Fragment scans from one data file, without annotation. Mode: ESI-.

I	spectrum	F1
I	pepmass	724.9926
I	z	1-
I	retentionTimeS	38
Peak m/z	Relative intensity
55.9196	23
57.9252	31
59.0128	939
141.0157	999
142.0186	33
188.9830	104
232.9762	817
233.0027	31
233.9794	35
277.8793	27
301.0219	76
303.1751	31
479.4700	27
587.3704	29

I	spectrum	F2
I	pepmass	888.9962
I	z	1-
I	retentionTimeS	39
Peak m/z	Relative intensity
141.0156	999
142.0189	63
143.0195	26
223.0202	67
232.9759	245
301.0387	28
305.0198	56

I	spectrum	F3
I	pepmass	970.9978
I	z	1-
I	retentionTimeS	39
Peak m/z	Relative intensity
141.0155	999
142.0186	55
143.0195	27
223.0186	96
232.9757	126
305.0252	92
387.0231	20

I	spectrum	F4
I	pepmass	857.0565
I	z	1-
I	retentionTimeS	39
Peak m/z	Relative intensity
116.9716	194
118.9688	933
141.0154	707
142.0204	21
200.9433	256
200.9708	70
201.0253	999
202.0262	92
223.0188	51
282.9452	299
282.9759	83
283.0261	248
284.0315	34
301.0275	59
305.0196	22
364.9449	91
365.0307	21

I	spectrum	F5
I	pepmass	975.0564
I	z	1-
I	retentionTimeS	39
Peak m/z	Relative intensity
72.9919	107
73.0286	36
87.0074	25
89.0230	25
141.0156	999
142.0186	29
154.9946	130
155.0323	130
176.0415	20
220.9134	93
223.0188	137
237.0328	21
258.0481	36
301.0331	41
302.9146	48
305.0217	77
319.0385	25
384.9229	20

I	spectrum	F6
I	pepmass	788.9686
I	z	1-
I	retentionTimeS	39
Peak m/z	Relative intensity
59.0127	426
71.0125	31
116.9718	897
126.9989	48
131.0821	185
132.0849	56
141.0155	999
142.0186	76
156.9942	31
177.9806	31
190.8373	32
198.9733	66
213.0839	151
214.0861	65
223.0188	72
280.9782	69
301.0275	105
518.0958	32
710.5711	38

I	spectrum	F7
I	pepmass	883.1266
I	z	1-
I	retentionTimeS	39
Peak m/z	Relative intensity
61.9871	23
141.0155	999
142.0186	64
143.0195	28
143.9902	35
145.0965	560
223.0184	88
227.0995	495
301.0275	30
305.0260	37
309.1036	38

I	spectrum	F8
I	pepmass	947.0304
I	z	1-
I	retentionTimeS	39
Peak m/z	Relative intensity
127.0004	305
127.9957	40
141.0155	999
142.0186	23
209.0030	44
223.0187	107
291.0066	58
301.0275	23
305.0252	84

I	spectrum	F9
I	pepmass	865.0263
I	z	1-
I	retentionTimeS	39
Peak m/z	Relative intensity
127.0006	368
127.9954	44
141.0157	999
209.0040	55
223.0189	99
291.0081	51
301.0051	24
305.0251	54

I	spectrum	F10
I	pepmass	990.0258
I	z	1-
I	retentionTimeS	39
Peak m/z	Relative intensity
87.0074	27
89.0232	57
116.9719	231
141.0155	999
142.0186	29
169.0103	40
171.0259	88
198.9761	37
223.0184	98
280.9792	42
305.0244	103
362.9807	24
387.0231	30

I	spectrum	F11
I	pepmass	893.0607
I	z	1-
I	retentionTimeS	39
Peak m/z	Relative intensity
72.9917	109
73.0286	65
141.0156	999
154.9945	140
155.0318	185
176.0415	26
220.9136	51
223.0182	90
236.9701	23
237.0367	37
258.0481	33
301.0331	39
302.9146	37
305.0197	60
340.0514	25

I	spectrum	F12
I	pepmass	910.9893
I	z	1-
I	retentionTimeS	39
Peak m/z	Relative intensity
89.0229	42
141.0154	999
142.0186	32
223.0183	103
255.2322	21
301.0163	33
305.0240	63
337.2351	26

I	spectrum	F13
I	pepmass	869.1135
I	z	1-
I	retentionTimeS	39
Peak m/z	Relative intensity
116.9704	25
118.9676	29
131.0821	371
141.0158	999
142.0186	49
145.0965	43
200.9433	28
203.0234	24
213.0842	390
223.0190	89
282.9452	54
301.0331	35
305.0197	38

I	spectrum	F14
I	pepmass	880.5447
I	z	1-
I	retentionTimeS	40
Peak m/z	Relative intensity
141.0155	999
142.0186	197
143.0195	29
223.0183	107
224.0229	34
305.0247	60
306.0276	24

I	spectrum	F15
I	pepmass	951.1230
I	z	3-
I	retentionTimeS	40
Peak m/z	Relative intensity
200.9435	167
201.0228	108
213.0843	999
214.0861	45
223.0191	511
224.0197	37
227.0998	83
282.9453	830
282.9759	40
283.0269	73
283.9493	105
284.9433	98
295.0901	154
301.0219	100
305.0201	503
306.0229	73
364.9470	560
365.9498	127
366.9474	58
377.0906	161
384.8094	38
387.0226	152
388.0304	36
446.8884	39
446.9485	273
447.9552	70
459.1004	40
486.8693	83
528.9619	212
529.9553	83
568.8694	44
610.9523	206
611.9562	68
650.8700	35
692.9506	53
693.9700	40

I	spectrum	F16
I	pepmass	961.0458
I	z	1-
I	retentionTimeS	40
Peak m/z	Relative intensity
141.0155	999
142.0184	23
223.0185	128
305.0251	105
387.0233	21

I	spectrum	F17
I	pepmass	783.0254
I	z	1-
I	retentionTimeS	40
Peak m/z	Relative intensity
59.0126	486
78.9577	29
127.0003	429
127.9952	41
141.0154	999
142.0186	24
209.0021	42
223.0186	76
291.0069	40
301.0107	29
305.0254	34

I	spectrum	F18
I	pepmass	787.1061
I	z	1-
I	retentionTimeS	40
Peak m/z	Relative intensity
59.0126	757
60.0162	26
71.0132	26
78.9577	36
131.0816	428
141.0154	999
142.0204	40
145.0965	36
200.9428	136
213.0837	364
213.1075	23
223.0189	71
282.9497	158
283.9493	24
301.0275	45
305.0196	31
364.9481	67
384.8094	21
446.9594	29

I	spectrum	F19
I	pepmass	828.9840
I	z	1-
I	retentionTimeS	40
Peak m/z	Relative intensity
59.0128	619
78.9575	62
89.0230	36
141.0157	999
142.0186	47
145.0965	32
200.9433	38
223.0180	78
238.9087	20
260.8927	31
262.9084	22
282.0379	27
282.9452	47
301.0275	30
305.0197	33
364.9484	22

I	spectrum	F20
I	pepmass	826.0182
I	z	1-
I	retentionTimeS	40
Peak m/z	Relative intensity
59.0128	999
78.9578	86
89.0230	26
116.9704	32
141.0157	906
171.0260	36
200.9432	82
223.0188	41
241.0119	85
282.0379	28
282.9456	118
301.0163	30
364.9489	64
446.9594	24

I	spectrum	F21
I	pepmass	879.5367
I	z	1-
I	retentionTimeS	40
Peak m/z	Relative intensity
141.0155	999
142.0187	34
223.0185	105
304.9394	169
305.0243	62
386.9411	163
468.9492	76

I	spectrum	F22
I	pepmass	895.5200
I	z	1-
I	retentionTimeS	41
Peak m/z	Relative intensity
78.9578	301
96.9681	36
111.0190	77
113.0234	27
141.0157	999
142.0188	39
180.9068	31
220.9001	40
223.0189	84
238.9087	76
241.0104	45
260.8944	63
262.9086	138
282.0383	256
284.8916	22
301.0275	25
304.9403	260
305.0183	43
384.8171	36
386.9418	249
401.9928	20
424.8121	90
442.8124	55
445.9568	23
468.9398	144
506.8147	80
550.9514	23

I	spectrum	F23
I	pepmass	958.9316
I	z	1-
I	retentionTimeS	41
Peak m/z	Relative intensity
71.0125	28
78.9576	999
85.0284	24
87.0074	23
96.9589	75
96.9681	201
101.0232	25
110.9837	33
111.0187	138
113.0234	31
119.9840	29
120.9692	29
134.0457	22
141.0155	596
142.0204	32
145.0979	77
222.0174	20
240.0265	34
241.0115	135
273.0355	64
282.0375	429
283.0423	36
301.0219	37

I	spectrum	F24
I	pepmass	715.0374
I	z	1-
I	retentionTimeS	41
Peak m/z	Relative intensity
59.0126	696
78.9576	206
91.8988	25
96.9589	40
96.9681	89
97.0450	25
113.1086	26
141.0153	999
223.0188	83
301.0219	89
304.9387	633
305.0197	35
305.9425	32
322.9465	55
386.9413	561
468.9393	83

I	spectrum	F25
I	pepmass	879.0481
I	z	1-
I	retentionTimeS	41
Peak m/z	Relative intensity
78.9577	999
96.9589	107
96.9681	363
110.9837	24
111.0188	67
112.9357	25
141.0154	482
145.0967	37
223.0188	44
241.0105	88
273.0384	68
282.0363	83
304.9383	308
305.0253	24
322.9506	29
386.9398	330
468.9476	159
486.8808	23
550.9514	25

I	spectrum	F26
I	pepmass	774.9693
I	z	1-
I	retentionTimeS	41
Peak m/z	Relative intensity
59.0127	231
78.9577	999
96.9589	64
96.9681	235
141.0156	80
200.9431	37
241.0111	33
273.0355	37
282.8730	29
282.9450	41
300.8832	53
364.8737	226
382.8872	46
446.8781	164
528.8780	23

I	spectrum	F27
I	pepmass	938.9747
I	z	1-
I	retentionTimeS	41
Peak m/z	Relative intensity
78.9577	999
92.9270	93
94.9242	60
96.9589	69
96.9681	315
111.0190	23
116.9717	37
132.0294	22
198.9181	22
241.0105	63
273.0390	49
282.0379	31

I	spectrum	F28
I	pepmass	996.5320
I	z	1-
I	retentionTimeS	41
Peak m/z	Relative intensity
78.9577	999
92.9269	115
94.9242	72
96.9589	68
96.9681	307
116.9717	25
132.0295	20
198.9156	26
241.0110	48
273.0395	46
282.0372	34

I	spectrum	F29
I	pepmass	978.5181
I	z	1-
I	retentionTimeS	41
Peak m/z	Relative intensity
78.9577	999
92.9269	186
94.9241	120
96.9210	21
96.9589	44
96.9681	288
116.9716	26
132.0293	24
241.0110	42
273.0400	44
282.0365	30

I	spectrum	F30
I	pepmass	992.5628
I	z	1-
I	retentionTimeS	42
Peak m/z	Relative intensity
78.9578	999
92.9270	460
94.9243	284
96.9211	49
96.9589	39
96.9682	298
110.9839	23
132.0296	29
154.9264	26
198.9164	27
241.0116	49
273.0359	41
282.0384	41

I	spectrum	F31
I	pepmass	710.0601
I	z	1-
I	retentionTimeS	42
Peak m/z	Relative intensity
59.0127	22
78.9577	999
92.9269	899
94.9241	534
96.9210	77
96.9681	635
116.9717	38
132.0294	23
136.9165	32
154.9262	80
156.9241	32
180.9064	37
198.9155	86
216.9284	32
220.8994	21
238.9081	71
241.0102	25
262.9120	118
282.0359	31
322.9340	22

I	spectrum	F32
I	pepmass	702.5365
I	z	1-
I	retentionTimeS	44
Peak m/z	Relative intensity
92.9268	999
94.9241	627
96.9209	84
150.8853	105
152.8827	112
154.8808	29
208.8439	54
210.8407	77
212.8371	30
237.0909	23
266.8037	60
268.7986	117
270.7965	90
314.8105	27
316.8044	31
372.7646	38
374.7663	60
430.7274	28
432.7208	66
434.7171	26
490.6848	24

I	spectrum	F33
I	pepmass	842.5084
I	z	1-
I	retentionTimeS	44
Peak m/z	Relative intensity
92.9269	999
94.9242	643
96.9211	100
150.8858	96
152.8831	82
154.8789	34
208.8449	45
210.8418	81
212.8376	35
237.0930	23
266.8049	74
268.8000	143
270.7985	95
272.7945	34
326.7555	24
328.7570	21
374.7607	22
432.7245	25

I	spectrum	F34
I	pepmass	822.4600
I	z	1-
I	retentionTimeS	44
Peak m/z	Relative intensity
92.9269	999
94.9242	666
96.9210	125
150.8854	133
152.8827	137
154.8808	40
208.8438	87
210.8411	96
212.8401	55
237.0918	20
266.8038	127
268.7987	183
270.7966	154
272.7931	69
326.7609	29
328.7544	34
330.7545	21
374.7663	27
432.7202	20
434.7190	27

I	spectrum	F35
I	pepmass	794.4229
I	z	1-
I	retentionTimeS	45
Peak m/z	Relative intensity
92.9268	999
94.9241	636
96.9209	89
150.8853	210
152.8826	209
154.8788	40
208.8439	133
210.8410	205
212.8374	69
266.8038	248
268.7988	518
270.7968	277
272.7929	30
324.7610	44
326.7609	119
328.7547	94
384.7185	27
386.7131	24
442.6796	27
444.6751	30

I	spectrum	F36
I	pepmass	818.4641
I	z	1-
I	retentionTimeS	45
Peak m/z	Relative intensity
92.9269	999
94.9242	646
96.9210	112
150.8851	123
152.8824	157
154.8803	41
208.8436	77
210.8404	125
212.8396	61
266.8026	136
268.8022	268
270.7957	170
272.7964	50
326.7596	64
328.7532	50
372.7712	20
374.7646	27
430.7247	26
432.7264	30

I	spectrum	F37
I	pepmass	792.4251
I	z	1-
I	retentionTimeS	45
Peak m/z	Relative intensity
92.9269	999
94.9241	501
96.9210	60
150.8851	210
152.8824	135
208.8434	158
210.8402	140
212.8395	28
266.8027	303
268.8022	381
270.7959	98
324.7589	61
326.7595	112
328.7522	31
384.7169	20
442.6762	32

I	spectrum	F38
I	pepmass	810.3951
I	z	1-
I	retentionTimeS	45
Peak m/z	Relative intensity
92.9268	999
94.9241	638
96.9209	75
150.8846	159
152.8821	175
154.8799	41
208.8456	117
210.8425	173
212.8386	62
266.8011	205
268.8008	391
270.7986	196
272.7951	26
324.7624	31
326.7570	95
328.7576	72

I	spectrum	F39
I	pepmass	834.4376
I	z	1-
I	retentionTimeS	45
Peak m/z	Relative intensity
92.9268	999
94.9241	624
96.9208	107
150.8847	118
152.8820	115
154.8800	41
208.8459	63
210.8426	109
212.8387	43
266.8016	102
268.8008	244
270.7992	133
272.7957	31
326.7571	49
328.7580	38
372.7682	24
374.7620	27
432.7230	29

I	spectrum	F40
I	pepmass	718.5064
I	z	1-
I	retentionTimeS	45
Peak m/z	Relative intensity
92.9270	999
94.9242	613
96.9211	93
150.8858	102
152.8831	94
154.8793	21
208.8451	48
210.8422	60
212.8380	27
237.0927	21
266.8054	60
268.8003	106
270.7986	64
316.8070	23
372.7683	25
374.7625	39
430.7225	24
432.7264	39

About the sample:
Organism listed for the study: Rattus norvegicus
Acquired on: Thermo Q Exactive HF-X Orbitrap
Method: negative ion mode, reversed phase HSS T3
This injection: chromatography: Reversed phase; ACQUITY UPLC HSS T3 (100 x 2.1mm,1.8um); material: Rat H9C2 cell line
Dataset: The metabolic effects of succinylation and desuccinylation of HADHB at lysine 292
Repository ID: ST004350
